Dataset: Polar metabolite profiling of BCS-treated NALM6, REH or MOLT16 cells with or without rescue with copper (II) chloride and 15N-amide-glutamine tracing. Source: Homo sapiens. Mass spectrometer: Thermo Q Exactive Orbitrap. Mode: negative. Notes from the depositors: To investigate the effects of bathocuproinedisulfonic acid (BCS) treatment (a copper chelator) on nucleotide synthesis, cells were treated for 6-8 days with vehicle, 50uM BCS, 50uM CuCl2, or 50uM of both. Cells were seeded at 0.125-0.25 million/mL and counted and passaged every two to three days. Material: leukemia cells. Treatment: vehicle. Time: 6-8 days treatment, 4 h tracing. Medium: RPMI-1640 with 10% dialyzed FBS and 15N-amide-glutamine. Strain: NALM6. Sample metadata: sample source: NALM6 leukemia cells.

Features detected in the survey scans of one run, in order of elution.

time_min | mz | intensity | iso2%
3.65 | 199.949 | 2.7e5 | -
3.65 | 93.035 | 2.2e5 | -
3.65 | 128.037 | 2.1e5 | -
3.65 | 335.947 | 2.1e5 | -
3.65 | 92.998 | 2.0e5 | -
3.67 | 394.764 | 2.1e5 | -
3.67 | 167.990 | 1.1e6 | -
3.67 | 190.971 | 8.5e5 | -
3.67 | 214.973 | 5.6e5 | -
3.67 | 322.981 | 4.0e5 | -
3.67 | 257.876 | 2.8e5 | -
3.67 | 414.920 | 2.6e5 | -
3.67 | 368.975 | 1.7e5 | -
3.69 | 426.962 | 7.7e5 | -
3.70 | 139.991 | 2.5e6 | -
3.70 | 141.957 | 7.1e5 | -
3.70 | 94.996 | 6.9e5 | -
3.70 | 144.960 | 5.4e5 | -
3.70 | 290.958 | 5.0e5 | -
3.70 | 85.030 | 4.0e5 | -
3.70 | 120.011 | 3.6e5 | -
3.70 | 95.014 | 3.2e5 | -
3.70 | 187.949 | 2.3e5 | -
3.72 | 291.957 | 2.0e6 | -
3.72 | 139.965 | 7.3e5 | -
3.72 | 109.985 | 4.9e5 | -
3.72 | 167.960 | 3.6e5 | -
3.72 | 246.985 | 2.4e5 | -
3.72 | 168.009 | 2.0e5 | -
3.75 | 114.970 | 1.8e6 | -
3.75 | 384.944 | 4.9e5 | -
3.75 | 277.984 | 2.7e5 | -
3.77 | 430.929 | 1.0e6 | -
3.77 | 426.704 | 5.6e5 | -
3.77 | 293.953 | 2.9e5 | -
3.77 | 136.006 | 2.4e6 | -
3.77 | 520.964 | 1.9e6 | -
3.77 | 294.961 | 1.9e6 | -
3.77 | 153.008 | 1.4e6 | -
3.77 | 794.934 | 1.4e6 | -
3.77 | 185.962 | 1.1e6 | -
3.77 | 306.967 | 8.2e5 | -
3.77 | 87.997 | 8.2e5 | -
3.77 | 529.965 | 6.5e5 | -
3.77 | 187.962 | 6.4e5 | -
3.77 | 113.962 | 6.2e5 | -
3.77 | 394.916 | 5.2e5 | -
3.77 | 108.996 | 4.6e5 | -
3.77 | 586.994 | 3.9e5 | -
3.77 | 230.963 | 3.8e5 | -
3.77 | 395.761 | 3.5e5 | -
3.77 | 247.978 | 3.3e5 | -
3.77 | 242.005 | 2.9e5 | -
3.79 | 427.176 | 4.3e5 | -
3.79 | 230.996 | 3.2e5 | -
3.80 | 128.966 | 1.7e6 | -
3.80 | 454.969 | 1.2e6 | -
3.80 | 127.973 | 9.3e5 | -
3.80 | 152.984 | 9.0e5 | -
3.80 | 87.884 | 7.3e5 | -
3.80 | 92.014 | 6.6e5 | -
3.80 | 108.977 | 5.3e5 | -
3.80 | 258.876 | 3.4e5 | -
3.80 | 259.874 | 2.7e5 | -
3.80 | 260.097 | 2.2e5 | -
3.81 | 291.950 | 3.3e5 | -
3.82 | 258.089 | 2.4e6 | -
3.82 | 83.992 | 7.1e5 | -
3.82 | 233.977 | 4.5e5 | -
3.82 | 153.041 | 4.0e5 | -
3.84 | 230.947 | 1.8e6 | -
3.84 | 165.998 | 6.9e5 | -
3.84 | 195.005 | 6.7e5 | -
3.84 | 178.052 | 6.1e5 | -
3.84 | 191.021 | 5.6e5 | -
3.84 | 306.962 | 5.2e5 | -
3.84 | 125.999 | 5.0e5 | -
3.84 | 274.001 | 4.9e5 | -
3.84 | 152.940 | 4.0e5 | -
3.87 | 241.975 | 8.5e5 | -
3.87 | 243.986 | 8.2e5 | -
3.87 | 257.952 | 7.4e5 | -
3.87 | 229.975 | 5.8e5 | -
3.87 | 260.091 | 4.6e5 | -
3.87 | 302.015 | 3.2e5 | -
3.89 | 293.968 | 1.6e6 | -
3.89 | 340.954 | 1.4e6 | -
3.89 | 416.948 | 8.9e5 | -
3.89 | 229.999 | 8.3e5 | -
3.89 | 306.845 | 5.6e5 | -
3.89 | 275.013 | 5.6e5 | -
3.92 | 156.967 | 1.1e6 | -
3.94 | 258.024 | 1.1e6 | -
3.94 | 257.935 | 9.0e5 | -
3.94 | 384.944 | 7.9e5 | -
3.94 | 306.840 | 7.4e5 | -
3.94 | 155.964 | 6.6e5 | -
3.94 | 242.177 | 4.9e5 | -
3.96 | 153.989 | 1.7e6 | -
3.96 | 395.015 | 1.3e6 | -
3.96 | 618.955 | 1.2e6 | -
3.96 | 383.951 | 8.6e5 | -
3.96 | 394.885 | 6.8e5 | -
3.96 | 259.874 | 6.3e5 | -
3.96 | 310.978 | 6.2e5 | -
3.99 | 94.996 | 2.0e6 | -
3.99 | 202.988 | 1.4e6 | -
3.99 | 229.955 | 9.2e5 | -
3.99 | 258.020 | 9.0e5 | -
3.99 | 307.130 | 6.5e5 | -
4.01 | 259.971 | 2.0e6 | -
4.01 | 258.024 | 1.5e6 | -
4.01 | 257.939 | 1.1e6 | -
4.01 | 259.966 | 8.3e5 | -
4.04 | 170.959 | 2.4e6 | -
4.04 | 138.993 | 2.2e6 | -
4.04 | 140.992 | 1.3e6 | -
4.04 | 261.959 | 1.3e6 | -
4.04 | 201.998 | 1.0e6 | -
4.04 | 259.095 | 8.1e5 | -
4.04 | 283.264 | 7.3e5 | -
4.04 | 230.996 | 7.2e5 | -
4.06 | 260.094 | 8.2e5 | -
4.06 | 257.956 | 1.7e6 | -
4.06 | 261.990 | 1.4e6 | -
4.06 | 151.995 | 8.9e5 | -
4.08 | 258.028 | 9.1e5 | -
4.09 | 353.975 | 1.7e6 | -
4.09 | 154.995 | 1.3e6 | -
4.09 | 139.031 | 1.1e6 | -
4.09 | 340.953 | 1.0e6 | -
4.09 | 307.130 | 9.7e5 | -
4.09 | 165.998 | 9.3e5 | -
4.09 | 290.958 | 6.0e5 | -
4.09 | 275.013 | 5.6e5 | -
4.10 | 395.046 | 9.8e5 | -
4.11 | 138.970 | 2.3e6 | -
4.11 | 206.991 | 2.0e6 | -
4.11 | 258.998 | 1.7e6 | -
4.11 | 258.012 | 1.2e6 | -
4.11 | 259.098 | 7.7e5 | -
4.13 | 395.941 | 1.7e6 | -
4.13 | 153.990 | 1.8e6 | -
4.16 | 139.025 | 2.1e6 | -
4.16 | 394.923 | 2.0e6 | -
4.16 | 306.843 | 1.4e6 | -
4.16 | 128.966 | 1.4e6 | -
4.16 | 243.991 | 1.3e6 | -
4.16 | 185.962 | 1.1e6 | -
4.16 | 379.979 | 8.8e5 | -
4.16 | 76.748 | 8.3e5 | -
4.18 | 138.982 | 2.1e6 | -
4.18 | 184.024 | 1.9e6 | -
4.18 | 173.008 | 1.9e6 | -
4.18 | 396.175 | 1.0e6 | -
4.20 | 258.970 | 1.2e6 | -
4.21 | 108.005 | 1.7e6 | -
4.23 | 258.872 | 5.1e5 | -
4.23 | 259.094 | 1.1e6 | -
4.25 | 198.015 | 1.7e6 | -
4.25 | 259.966 | 1.1e6 | -
4.25 | 307.126 | 9.8e5 | -
4.28 | 207.983 | 2.2e6 | -
4.28 | 394.923 | 1.9e6 | -
4.28 | 257.952 | 1.6e6 | -
4.28 | 258.024 | 1.2e6 | -
4.28 | 178.988 | 1.0e6 | -
4.30 | 412.958 | 1.1e6 | -
4.30 | 257.956 | 2.3e6 | -
4.30 | 310.978 | 1.5e6 | -
4.30 | 257.948 | 1.3e6 | -
4.30 | 258.012 | 1.2e6 | -
4.32 | 260.095 | 9.5e5 | -
4.33 | 154.998 | 2.5e6 | -
4.33 | 153.990 | 2.4e6 | -
4.33 | 246.970 | 9.5e5 | -
4.33 | 340.953 | 7.6e5 | -
4.35 | 274.001 | 2.1e6 | -
4.35 | 416.948 | 1.2e6 | -
4.35 | 215.988 | 2.7e6 | -
4.35 | 200.985 | 1.8e6 | -
4.35 | 277.990 | 1.6e6 | -
4.35 | 258.876 | 1.2e6 | -
4.38 | 175.983 | 2.0e6 | -
4.38 | 151.995 | 1.5e6 | -
4.38 | 303.984 | 1.4e6 | -
4.38 | 139.007 | 9.8e5 | -
4.38 | 396.180 | 7.8e5 | -
4.40 | 206.991 | 2.6e6 | -
4.40 | 228.009 | 2.3e6 | -
4.40 | 263.972 | 1.8e6 | -
4.40 | 259.963 | 1.7e6 | -
4.40 | 258.872 | 1.1e6 | -
4.40 | 306.841 | 9.0e5 | -
4.42 | 382.966 | 2.1e6 | -
4.42 | 230.996 | 1.6e6 | -
4.45 | 226.019 | 1.7e6 | -
4.45 | 205.992 | 1.5e6 | -
4.45 | 257.935 | 1.5e6 | -
4.45 | 140.052 | 1.5e6 | -
4.45 | 88.107 | 1.2e6 | -
4.45 | 175.977 | 1.2e6 | -
4.45 | 230.004 | 1.0e6 | -
4.47 | 259.999 | 1.1e6 | -
4.47 | 138.944 | 2.1e6 | -
4.47 | 236.969 | 1.2e6 | -
4.47 | 244.008 | 1.0e6 | -
4.47 | 378.970 | 9.3e5 | -
4.50 | 257.940 | 1.4e6 | -
4.50 | 259.868 | 1.3e6 | -
4.50 | 217.983 | 1.2e6 | -
4.50 | 260.090 | 1.2e6 | -
4.52 | 173.008 | 2.1e6 | -
4.52 | 258.012 | 2.1e6 | -
4.52 | 260.093 | 1.4e6 | -
4.52 | 275.013 | 1.1e6 | -
4.55 | 394.923 | 2.0e6 | -
4.55 | 379.979 | 1.8e6 | -
4.55 | 200.984 | 1.4e6 | -
4.55 | 257.948 | 1.3e6 | -
4.57 | 197.007 | 2.3e6 | -
4.57 | 812.921 | 2.2e6 | -
4.57 | 198.987 | 1.8e6 | -
4.59 | 310.978 | 1.3e6 | -
4.62 | 395.015 | 1.3e6 | -
4.62 | 306.843 | 1.3e6 | -
4.62 | 399.961 | 9.1e5 | -
4.64 | 154.997 | 2.5e6 | -
4.64 | 258.999 | 2.5e6 | -
4.64 | 139.031 | 2.3e6 | -
4.64 | 108.005 | 1.7e6 | -
4.64 | 416.948 | 9.8e5 | -
4.66 | 255.237 | 5.7e5 | -
4.67 | 243.991 | 1.4e6 | -
4.67 | 123.010 | 1.3e6 | -
4.68 | 395.023 | 9.0e5 | -
4.69 | 241.975 | 2.5e6 | -
4.69 | 229.017 | 2.1e6 | -
4.69 | 229.975 | 1.9e6 | -
4.69 | 154.997 | 1.8e6 | -
4.69 | 379.978 | 1.7e6 | -
4.69 | 101.025 | 1.3e6 | -
4.71 | 165.998 | 2.4e6 | -
4.71 | 302.015 | 2.2e6 | -
4.71 | 218.991 | 2.2e6 | -
4.71 | 277.990 | 1.6e6 | -
4.71 | 244.008 | 7.3e5 | -
4.74 | 395.995 | 2.4e6 | -
4.74 | 286.972 | 1.9e6 | -
4.74 | 258.874 | 1.5e6 | -
4.74 | 368.010 | 1.4e6 | -
4.74 | 275.013 | 1.2e6 | -
4.79 | 259.964 | 2.4e6 | -
4.79 | 178.988 | 2.4e6 | -
4.79 | 259.868 | 1.6e6 | -
4.79 | 262.978 | 1.3e6 | -
4.81 | 138.944 | 2.2e6 | -
4.81 | 194.012 | 1.9e6 | -
4.81 | 305.979 | 1.8e6 | -
4.81 | 259.967 | 1.7e6 | -
4.83 | 394.923 | 2.5e6 | -
4.83 | 229.999 | 2.0e6 | -
4.83 | 263.972 | 1.9e6 | -
4.83 | 94.981 | 1.8e6 | -
4.83 | 258.028 | 1.6e6 | -
4.86 | 207.983 | 2.3e6 | -
4.86 | 310.978 | 1.6e6 | -
4.86 | 230.081 | 1.2e6 | -
4.88 | 307.126 | 1.2e6 | -
4.88 | 154.997 | 2.5e6 | -
4.88 | 176.019 | 2.0e6 | -
4.88 | 129.021 | 1.6e6 | -
4.88 | 260.095 | 1.5e6 | -
4.88 | 78.906 | 1.5e6 | -
4.88 | 139.007 | 1.4e6 | -
4.88 | 259.960 | 1.3e6 | -
4.90 | 257.948 | 1.3e6 | -
4.91 | 88.107 | 2.2e6 | -
4.91 | 351.012 | 2.2e6 | -
4.91 | 88.106 | 1.9e6 | -
4.91 | 396.178 | 1.1e6 | -
4.93 | 182.996 | 2.6e6 | -
4.93 | 416.948 | 1.4e6 | -
4.96 | 258.016 | 2.1e6 | -
4.96 | 247.978 | 1.7e6 | -
4.96 | 260.095 | 1.6e6 | -
4.97 | 368.010 | 1.5e6 | -
4.98 | 258.020 | 1.8e6 | -
4.98 | 229.896 | 1.5e6 | -
4.98 | 242.005 | 9.8e5 | -
5.00 | 229.975 | 2.5e6 | -
5.00 | 198.015 | 2.5e6 | -
5.05 | 307.126 | 2.0e6 | -
5.05 | 198.987 | 2.1e6 | -
5.05 | 183.989 | 1.8e6 | -
5.05 | 246.970 | 9.2e5 | -
5.07 | 255.237 | 6.2e5 | -
5.08 | 173.008 | 2.2e6 | -
5.08 | 175.977 | 1.4e6 | -
5.10 | 230.995 | 1.8e6 | -
5.10 | 368.010 | 1.7e6 | -
5.12 | 305.979 | 2.4e6 | -
5.12 | 218.991 | 2.0e6 | -
5.12 | 394.892 | 1.8e6 | -
5.12 | 302.015 | 1.8e6 | -
5.12 | 257.944 | 1.7e6 | -
5.15 | 246.986 | 2.5e6 | -
5.17 | 259.999 | 1.1e6 | -
5.17 | 215.988 | 2.5e6 | -
5.17 | 309.994 | 1.5e6 | -
5.17 | 260.090 | 1.3e6 | -
5.22 | 228.009 | 2.5e6 | -
5.22 | 88.107 | 2.4e6 | -
5.22 | 129.021 | 2.2e6 | -
5.25 | 259.873 | 1.6e6 | -
5.25 | 307.128 | 1.6e6 | -
5.25 | 396.175 | 1.2e6 | -
5.26 | 242.006 | 5.0e5 | -
5.27 | 233.978 | 2.4e6 | -
5.27 | 138.970 | 1.7e6 | -
5.27 | 379.979 | 1.2e6 | -
5.29 | 395.046 | 1.4e6 | -
5.29 | 259.964 | 2.6e6 | -
5.29 | 259.866 | 1.4e6 | -
5.32 | 258.024 | 2.3e6 | -
5.34 | 428.933 | 1.7e6 | -
5.34 | 139.031 | 2.7e6 | -
5.37 | 173.008 | 2.1e6 | -
5.37 | 140.052 | 2.0e6 | -
5.37 | 141.987 | 1.8e6 | -
5.37 | 243.991 | 1.4e6 | -
5.39 | 351.012 | 1.5e6 | -
5.39 | 259.999 | 1.2e6 | -
5.39 | 197.007 | 2.6e6 | -
5.39 | 138.944 | 2.3e6 | -
5.39 | 257.952 | 2.2e6 | -
5.39 | 259.095 | 1.9e6 | -
5.41 | 395.015 | 2.2e6 | -
5.41 | 78.906 | 1.9e6 | -
5.48 | 255.237 | 6.8e5 | -
5.49 | 215.988 | 2.6e6 | -
5.49 | 155.978 | 2.0e6 | -
5.49 | 76.748 | 1.2e6 | -
5.49 | 236.969 | 1.0e6 | -
5.51 | 261.223 | 1.2e6 | -
5.51 | 263.972 | 2.1e6 | -
5.51 | 165.998 | 2.0e6 | -
5.51 | 396.177 | 1.2e6 | -
5.51 | 302.015 | 1.2e6 | -
5.54 | 241.975 | 2.6e6 | -
5.54 | 286.972 | 2.1e6 | -
5.54 | 229.975 | 1.9e6 | -
5.54 | 258.873 | 1.7e6 | -
5.55 | 258.970 | 2.0e6 | -
5.56 | 258.012 | 2.2e6 | -
5.56 | 427.941 | 1.2e6 | -
5.58 | 159.986 | 2.1e6 | -
5.58 | 395.760 | 1.3e6 | -
5.61 | 108.005 | 2.5e6 | -
5.61 | 277.984 | 1.8e6 | -
5.61 | 259.874 | 1.3e6 | -
5.63 | 307.129 | 1.8e6 | -
5.63 | 310.978 | 1.5e6 | -
5.63 | 175.977 | 2.2e6 | -
5.63 | 175.983 | 2.2e6 | -
5.66 | 88.107 | 2.6e6 | -
5.66 | 230.996 | 1.9e6 | -
5.68 | 255.237 | 6.0e5 | -
5.70 | 307.125 | 1.8e6 | -
5.70 | 259.967 | 1.7e6 | -
5.70 | 262.989 | 2.7e6 | -
5.70 | 154.998 | 2.4e6 | -
5.70 | 140.992 | 2.4e6 | -
5.70 | 306.842 | 2.2e6 | -
5.70 | 260.095 | 1.6e6 | -
5.73 | 218.991 | 2.3e6 | -
5.73 | 151.995 | 2.2e6 | -
5.73 | 286.972 | 1.8e6 | -
5.73 | 242.005 | 1.7e6 | -
5.75 | 257.939 | 2.0e6 | -
5.75 | 148.995 | 2.2e6 | -
5.75 | 243.991 | 1.1e6 | -
5.78 | 198.015 | 2.4e6 | -
5.78 | 258.998 | 1.4e6 | -
5.80 | 277.990 | 1.8e6 | -
5.80 | 80.965 | 2.6e6 | -
5.80 | 126.970 | 1.3e6 | -
5.80 | 307.001 | 1.3e6 | -
5.80 | 166.986 | 1.3e6 | -
5.80 | 122.004 | 1.0e6 | -
5.83 | 87.997 | 2.3e6 | -
5.83 | 122.009 | 1.8e6 | -
5.83 | 155.978 | 1.7e6 | -
5.83 | 416.947 | 1.3e6 | -
5.83 | 352.016 | 1.1e6 | -
5.83 | 399.960 | 7.2e5 | -
5.85 | 184.004 | 8.1e5 | -
5.87 | 257.956 | 1.6e6 | -
5.87 | 261.974 | 1.5e6 | -
5.87 | 138.982 | 1.3e6 | -
